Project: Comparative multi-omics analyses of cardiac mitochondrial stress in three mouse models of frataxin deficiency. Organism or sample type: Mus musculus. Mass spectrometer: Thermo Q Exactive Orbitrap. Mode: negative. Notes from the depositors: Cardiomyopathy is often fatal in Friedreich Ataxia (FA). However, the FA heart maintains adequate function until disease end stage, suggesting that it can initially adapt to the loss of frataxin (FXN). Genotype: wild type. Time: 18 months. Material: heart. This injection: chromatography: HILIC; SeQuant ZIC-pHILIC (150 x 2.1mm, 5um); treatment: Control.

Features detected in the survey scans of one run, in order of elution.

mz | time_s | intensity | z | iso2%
260.125 | 766 | 3.5e4 | - | -
238.981 | 766 | 2.5e4 | - | -
137.940 | 768 | 1.6e5 | - | -
261.038 | 768 | 1.3e5 | - | -
534.803 | 768 | 6.3e4 | - | -
190.018 | 768 | 6.1e4 | - | -
287.995 | 768 | 4.0e4 | - | -
177.032 | 768 | 3.2e4 | - | -
650.930 | 768 | 2.4e4 | - | -
359.015 | 769 | 5.5e4 | - | -
405.074 | 769 | 4.6e4 | - | -
380.945 | 769 | 3.3e4 | - | -
99.045 | 769 | 2.9e4 | - | -
652.756 | 769 | 2.8e4 | - | -
510.859 | 770 | 1.9e5 | - | -
289.115 | 770 | 1.1e5 | - | -
352.107 | 770 | 5.4e4 | - | -
116.983 | 770 | 5.1e4 | - | -
175.025 | 770 | 4.7e4 | - | -
201.136 | 770 | 4.2e4 | - | -
139.938 | 770 | 2.8e4 | - | -
124.991 | 771 | 5.0e4 | - | -
168.030 | 771 | 4.8e4 | - | -
139.007 | 771 | 4.7e4 | - | -
290.000 | 771 | 3.1e4 | - | -
296.983 | 771 | 3.0e4 | - | -
175.946 | 771 | 2.8e4 | - | -
377.034 | 771 | 2.8e4 | - | -
113.061 | 771 | 2.6e4 | - | -
197.895 | 773 | 1.9e5 | - | -
178.884 | 773 | 9.1e4 | - | -
198.893 | 773 | 4.9e4 | - | -
252.952 | 773 | 4.2e4 | - | -
257.007 | 773 | 3.1e4 | - | -
193.024 | 773 | 2.3e4 | - | -
154.975 | 774 | 1.3e5 | - | -
155.035 | 774 | 3.6e4 | - | -
182.009 | 774 | 2.9e4 | - | -
165.067 | 774 | 2.5e4 | - | -
89.027 | 774 | 2.4e4 | - | -
451.049 | 774 | 2.1e4 | - | -
519.052 | 775 | 1.1e5 | - | -
552.953 | 775 | 6.6e4 | - | -
364.985 | 775 | 5.4e4 | - | -
354.984 | 775 | 3.0e4 | - | -
162.956 | 775 | 2.8e4 | - | -
177.047 | 775 | 2.8e4 | - | -
112.955 | 775 | 2.7e4 | - | -
152.002 | 775 | 2.3e4 | - | -
674.876 | 775 | 2.2e4 | - | -
131.046 | 775 | 2.1e4 | - | -
476.958 | 777 | 1.1e5 | - | -
574.935 | 777 | 1.1e5 | - | -
194.900 | 777 | 7.8e4 | - | -
356.579 | 777 | 7.0e4 | - | -
378.981 | 777 | 5.3e4 | - | -
184.986 | 777 | 4.1e4 | - | -
314.993 | 777 | 3.7e4 | - | -
672.912 | 777 | 3.7e4 | - | -
199.001 | 777 | 3.2e4 | - | -
160.025 | 777 | 3.0e4 | - | -
204.999 | 777 | 2.2e4 | - | -
629.135 | 778 | 9.2e4 | 1 | -
241.060 | 778 | 8.9e4 | - | -
358.948 | 778 | 4.5e4 | - | -
304.991 | 778 | 3.8e4 | - | -
289.033 | 779 | 1.5e5 | - | -
394.846 | 779 | 5.8e4 | - | -
432.856 | 779 | 5.4e4 | - | -
177.004 | 779 | 3.8e4 | - | -
177.048 | 779 | 3.1e4 | - | -
187.987 | 779 | 3.0e4 | - | -
195.992 | 779 | 2.4e4 | - | -
198.899 | 779 | 2.4e4 | - | -
474.813 | 779 | 2.2e4 | - | -
387.010 | 780 | 7.0e4 | - | -
714.165 | 780 | 5.8e4 | - | -
137.987 | 780 | 3.8e4 | - | -
193.953 | 780 | 2.4e4 | - | -
163.015 | 780 | 2.3e4 | - | -
222.008 | 782 | 5.3e4 | - | -
337.995 | 782 | 3.1e4 | - | -
458.853 | 782 | 2.9e4 | - | -
178.014 | 782 | 2.3e4 | - | -
354.838 | 782 | 2.1e4 | - | -
240.018 | 783 | 2.0e5 | - | -
163.025 | 783 | 1.1e5 | - | -
250.003 | 783 | 7.8e4 | - | -
274.872 | 783 | 5.3e4 | - | -
632.781 | 783 | 3.9e4 | - | -
314.019 | 784 | 1.3e5 | - | -
314.880 | 784 | 8.5e4 | - | -
242.991 | 784 | 7.3e4 | - | -
352.890 | 784 | 6.4e4 | - | -
194.906 | 784 | 4.5e4 | - | -
171.030 | 784 | 3.0e4 | - | -
118.918 | 784 | 2.3e4 | - | -
256.236 | 784 | 2.2e4 | - | -
335.070 | 784 | 2.2e4 | - | -
532.842 | 786 | 1.1e5 | - | -
236.903 | 786 | 7.9e4 | - | -
414.858 | 786 | 5.3e4 | - | -
172.025 | 786 | 4.6e4 | - | -
255.913 | 786 | 2.9e4 | - | -
652.800 | 786 | 2.6e4 | - | -
121.041 | 786 | 2.5e4 | - | -
210.008 | 787 | 2.8e5 | 1 | -
434.864 | 787 | 1.2e5 | - | -
198.918 | 787 | 9.1e4 | - | -
166.018 | 787 | 9.0e4 | - | -
412.870 | 787 | 4.9e4 | - | -
404.053 | 787 | 4.1e4 | - | -
425.081 | 787 | 3.7e4 | - | -
330.879 | 787 | 3.4e4 | - | -
504.011 | 787 | 3.2e4 | - | -
307.985 | 787 | 2.8e4 | - | -
456.846 | 787 | 2.8e4 | - | -
252.924 | 787 | 2.8e4 | - | -
336.887 | 788 | 1.1e5 | - | -
308.058 | 788 | 7.1e4 | - | -
298.931 | 788 | 5.5e4 | - | -
454.838 | 788 | 5.1e4 | - | -
102.028 | 788 | 4.8e4 | - | -
630.818 | 788 | 4.4e4 | - | -
356.862 | 788 | 4.0e4 | - | -
554.823 | 788 | 3.3e4 | - | -
406.034 | 788 | 2.9e4 | - | -
545.981 | 788 | 2.6e4 | - | -
189.031 | 788 | 2.3e4 | - | -
111.020 | 789 | 2.7e5 | - | -
272.947 | 789 | 7.3e4 | - | -
127.003 | 789 | 6.0e4 | - | -
308.968 | 789 | 3.9e4 | - | -
232.902 | 789 | 2.3e4 | - | -
574.797 | 789 | 2.3e4 | - | -
260.976 | 791 | 4.5e4 | - | -
119.039 | 791 | 3.1e4 | - | -
330.060 | 791 | 2.3e4 | - | -
132.973 | 792 | 2.3e5 | - | -
134.895 | 792 | 2.5e4 | - | -
133.005 | 793 | 1.7e5 | - | -
252.973 | 795 | 2.8e5 | - | -
238.977 | 795 | 1.6e5 | - | -
241.012 | 795 | 1.0e5 | - | -
372.932 | 795 | 5.6e4 | - | -
237.981 | 795 | 4.9e4 | - | -
470.909 | 795 | 3.8e4 | - | -
164.072 | 795 | 3.4e4 | - | -
352.926 | 795 | 3.1e4 | - | -
130.042 | 795 | 3.1e4 | - | -
168.066 | 795 | 2.8e4 | - | -
289.018 | 796 | 1.5e5 | - | -
72.993 | 796 | 1.5e5 | - | -
350.950 | 796 | 1.1e5 | - | -
338.989 | 796 | 9.5e4 | - | -
127.040 | 796 | 7.6e4 | - | -
154.015 | 796 | 6.6e4 | - | -
408.976 | 796 | 3.2e4 | - | -
144.045 | 796 | 2.8e4 | - | -
290.981 | 797 | 1.9e5 | - | -
232.939 | 797 | 1.0e5 | - | -
266.968 | 797 | 9.9e4 | - | -
267.036 | 797 | 7.9e4 | - | -
460.027 | 797 | 6.9e4 | - | -
215.017 | 797 | 5.4e4 | - | -
132.642 | 797 | 4.5e4 | - | -
745.904 | 797 | 4.4e4 | - | -
142.014 | 797 | 3.8e4 | - | -
167.002 | 797 | 3.7e4 | - | -
133.387 | 797 | 3.5e4 | - | -
574.935 | 797 | 3.3e4 | - | -
131.054 | 797 | 3.0e4 | - | -
464.946 | 797 | 2.9e4 | - | -
331.947 | 797 | 2.8e4 | - | -
124.040 | 798 | 2.8e5 | - | -
316.954 | 798 | 9.2e4 | - | -
476.958 | 798 | 5.9e4 | - | -
154.051 | 798 | 4.9e4 | - | -
161.006 | 798 | 4.4e4 | - | -
351.037 | 798 | 3.9e4 | - | -
415.026 | 798 | 2.9e4 | - | -
157.014 | 798 | 2.7e4 | - | -
215.005 | 798 | 2.2e4 | - | -
115.040 | 800 | 2.9e5 | - | -
127.003 | 800 | 8.4e4 | - | -
723.921 | 800 | 7.9e4 | - | -
349.022 | 800 | 7.2e4 | - | -
268.916 | 800 | 6.6e4 | - | -
701.942 | 800 | 4.5e4 | - | -
152.996 | 800 | 4.2e4 | - | -
480.982 | 800 | 4.2e4 | - | -
150.056 | 800 | 4.1e4 | - | -
176.035 | 800 | 3.5e4 | - | -
180.030 | 800 | 2.8e4 | - | -
119.025 | 800 | 2.6e4 | - | -
303.012 | 801 | 1.7e5 | - | -
133.027 | 801 | 8.4e4 | - | -
153.019 | 801 | 7.9e4 | - | -
133.000 | 801 | 7.1e4 | - | -
454.976 | 801 | 6.7e4 | - | -
115.007 | 801 | 5.8e4 | - | -
139.040 | 801 | 4.9e4 | - | -
194.997 | 801 | 4.3e4 | - | -
378.981 | 801 | 4.1e4 | - | -
136.991 | 801 | 4.1e4 | - | -
114.999 | 802 | 5.4e4 | - | -
869.046 | 802 | 4.6e4 | - | -
885.971 | 802 | 4.6e4 | - | -
364.082 | 802 | 3.3e4 | - | -
163.015 | 802 | 2.5e4 | - | -
393.044 | 803 | 2.7e5 | 1 | -
401.030 | 803 | 6.9e4 | - | -
166.015 | 803 | 2.9e4 | - | -
174.041 | 803 | 2.3e4 | - | -
535.037 | 805 | 1.6e5 | 1 | -
236.988 | 805 | 1.1e5 | - | -
787.999 | 805 | 1.1e5 | - | -
282.462 | 805 | 3.8e4 | - | -
622.080 | 805 | 3.3e4 | - | -
235.992 | 805 | 2.8e4 | - | -
182.009 | 805 | 2.5e4 | - | -
326.934 | 805 | 2.2e4 | - | -
429.020 | 806 | 1.4e5 | - | -
312.463 | 806 | 1.4e5 | 2 | -
203.023 | 806 | 1.1e5 | - | -
281.464 | 806 | 6.6e4 | - | -
646.988 | 806 | 6.6e4 | - | -
393.490 | 806 | 6.6e4 | 2 | -
770.470 | 806 | 6.1e4 | 2 | -
296.008 | 806 | 5.0e4 | - | -
171.139 | 806 | 4.1e4 | - | -
657.978 | 806 | 2.8e4 | - | -
144.045 | 806 | 2.7e4 | - | -
543.944 | 806 | 2.4e4 | - | -
294.484 | 807 | 2.4e5 | 2 | -
170.997 | 807 | 1.5e5 | - | -
358.948 | 807 | 1.5e5 | 1 | -
311.469 | 807 | 9.5e4 | 2 | -
202.026 | 807 | 7.2e4 | - | -
321.481 | 807 | 7.1e4 | - | -
358.027 | 807 | 6.7e4 | - | -
127.004 | 807 | 6.4e4 | - | -
199.001 | 807 | 6.0e4 | - | -
182.997 | 807 | 5.7e4 | - | -
234.941 | 807 | 5.5e4 | - | -
451.049 | 807 | 3.7e4 | - | -
146.013 | 807 | 3.2e4 | - | -
577.453 | 807 | 3.1e4 | - | -
172.025 | 807 | 2.3e4 | - | -
120.035 | 807 | 2.3e4 | - | -
217.003 | 808 | 8.9e4 | - | -
416.966 | 808 | 8.3e4 | - | -
126.500 | 808 | 7.1e4 | - | -
252.993 | 808 | 6.9e4 | - | -
158.924 | 808 | 6.5e4 | - | -
212.980 | 808 | 6.4e4 | - | -
264.976 | 808 | 5.8e4 | - | -
341.025 | 808 | 5.1e4 | - | -
536.068 | 808 | 4.1e4 | - | -
175.025 | 808 | 4.0e4 | - | -
247.166 | 808 | 3.9e4 | - | -
432.558 | 808 | 3.7e4 | - | -
566.463 | 808 | 3.4e4 | - | -
547.958 | 808 | 3.0e4 | - | -
144.038 | 808 | 2.7e4 | - | -
241.217 | 808 | 2.2e4 | - | -
163.004 | 808 | 2.2e4 | - | -
250.973 | 810 | 2.9e5 | - | -
467.044 | 810 | 1.0e5 | - | -
141.019 | 810 | 6.7e4 | - | -
298.913 | 810 | 6.7e4 | - | -
140.072 | 810 | 4.1e4 | - | -
566.958 | 810 | 4.0e4 | - | -
139.007 | 810 | 3.7e4 | - | -
627.929 | 810 | 3.4e4 | - | -
663.024 | 810 | 3.1e4 | - | -
173.082 | 810 | 3.0e4 | - | -
506.291 | 810 | 3.0e4 | - | -
177.032 | 810 | 2.9e4 | - | -
298.024 | 810 | 2.9e4 | - | -
520.999 | 810 | 2.6e4 | - | -
218.031 | 810 | 2.3e4 | - | -
194.901 | 810 | 2.2e4 | - | -
123.045 | 810 | 2.1e4 | - | -
387.081 | 811 | 1.3e5 | 1 | -
274.003 | 811 | 6.0e4 | - | -
609.960 | 811 | 5.9e4 | - | -
781.460 | 811 | 5.4e4 | 1 | -
256.902 | 811 | 4.4e4 | - | -
626.933 | 811 | 3.6e4 | - | -
177.004 | 811 | 3.1e4 | - | -
382.550 | 811 | 3.0e4 | - | -
149.009 | 811 | 2.8e4 | - | -
137.987 | 811 | 2.7e4 | - | -
577.947 | 811 | 2.5e4 | - | -
349.054 | 812 | 6.2e4 | - | -
250.145 | 812 | 2.4e4 | - | -
136.964 | 813 | 2.4e5 | - | -
565.958 | 813 | 9.8e4 | - | -
583.965 | 813 | 5.6e4 | - | -
502.989 | 813 | 3.1e4 | - | -
645.921 | 813 | 3.0e4 | - | -
246.968 | 813 | 2.7e4 | - | -
521.984 | 813 | 2.4e4 | - | -
210.034 | 813 | 2.3e4 | - | -
307.007 | 813 | 2.2e4 | - | -
576.952 | 814 | 5.9e4 | - | -
96.960 | 814 | 3.7e4 | - | -
227.202 | 814 | 3.6e4 | - | -
225.985 | 814 | 3.3e4 | - | -
88.040 | 816 | 3.0e5 | - | -
135.024 | 816 | 5.1e4 | - | -
119.030 | 816 | 3.0e4 | - | -
625.948 | 817 | 2.3e5 | 1 | -
280.013 | 817 | 1.2e5 | - | -
500.972 | 817 | 1.2e5 | - | -
480.972 | 817 | 1.1e5 | - | -
840.045 | 817 | 6.0e4 | - | -
334.880 | 817 | 5.6e4 | - | -
377.013 | 817 | 5.4e4 | - | -
528.974 | 817 | 4.5e4 | - | -
542.928 | 817 | 3.9e4 | - | -
152.072 | 817 | 2.6e4 | - | -
208.028 | 817 | 2.4e4 | - | -
194.937 | 817 | 2.3e4 | - | -
254.913 | 818 | 2.5e5 | - | -
292.923 | 818 | 8.8e4 | - | -
304.982 | 818 | 5.6e4 | - | -
139.004 | 818 | 4.6e4 | - | -
564.063 | 818 | 4.4e4 | - | -
150.001 | 818 | 3.7e4 | - | -
620.021 | 818 | 2.8e4 | - | -
764.050 | 818 | 2.2e4 | - | -
635.016 | 818 | 2.1e4 | - | -
135.025 | 820 | 7.5e4 | - | -
236.903 | 820 | 3.7e4 | - | -
177.032 | 820 | 3.1e4 | - | -
364.082 | 820 | 2.5e4 | - | -
647.929 | 821 | 4.6e4 | - | -
134.988 | 821 | 3.7e4 | - | -
207.024 | 821 | 3.2e4 | - | -
745.906 | 821 | 3.1e4 | - | -
346.948 | 822 | 1.0e5 | - | -
390.955 | 822 | 9.4e4 | - | -
314.880 | 822 | 6.9e4 | - | -
549.953 | 822 | 4.7e4 | - | -
424.977 | 822 | 2.7e4 | - | -
344.986 | 823 | 1.1e5 | - | -
328.937 | 823 | 9.8e4 | - | -
166.018 | 823 | 2.6e4 | - | -
211.001 | 823 | 2.2e4 | - | -
423.022 | 825 | 2.5e5 | 1 | -
415.037 | 825 | 1.4e5 | 1 | -
422.026 | 825 | 7.5e4 | - | -
127.004 | 825 | 6.4e4 | - | -
304.992 | 825 | 5.1e4 | - | -
326.973 | 825 | 4.6e4 | - | -
112.955 | 825 | 2.5e4 | - | -
310.988 | 826 | 8.6e4 | - | -
306.940 | 826 | 6.2e4 | - | -
228.996 | 826 | 5.8e4 | - | -
139.999 | 826 | 2.9e4 | - | -
309.992 | 826 | 2.5e4 | - | -
364.958 | 826 | 2.4e4 | - | -
175.036 | 826 | 2.3e4 | - | -
466.943 | 826 | 2.3e4 | - | -
388.966 | 827 | 7.3e4 | - | -
314.906 | 827 | 6.7e4 | - | -
135.051 | 827 | 3.9e4 | - | -
404.014 | 827 | 3.5e4 | - | -
135.073 | 827 | 3.4e4 | - | -
261.073 | 829 | 7.2e4 | - | -
135.037 | 829 | 4.0e4 | - | -
154.982 | 829 | 2.6e4 | - | -
164.994 | 829 | 2.6e4 | - | -
392.077 | 830 | 5.2e4 | - | -
288.084 | 830 | 3.9e4 | - | -
272.000 | 830 | 2.3e4 | - | -
618.542 | 830 | 2.2e4 | - | -
135.025 | 831 | 8.1e4 | - | -
402.011 | 832 | 1.7e5 | 1 | -
338.067 | 832 | 1.7e5 | - | -
189.124 | 832 | 8.4e4 | - | -
569.552 | 832 | 3.5e4 | 2 | -
177.032 | 832 | 3.2e4 | - | -
179.056 | 832 | 2.1e4 | - | -
709.122 | 834 | 2.0e5 | 1 | 13
306.067 | 834 | 1.9e5 | - | -
282.029 | 834 | 1.4e5 | - | -
484.028 | 834 | 3.6e4 | - | -
219.051 | 834 | 3.2e4 | - | -
731.104 | 835 | 1.2e5 | 1 | -
247.057 | 835 | 1.0e5 | - | -
655.109 | 835 | 6.5e4 | - | -
649.101 | 835 | 2.5e4 | - | -
829.081 | 836 | 3.4e4 | - | -
229.046 | 836 | 2.8e4 | - | -
146.046 | 838 | 2.5e5 | - | -
190.036 | 838 | 1.6e5 | - | -
306.568 | 838 | 5.4e4 | - | -
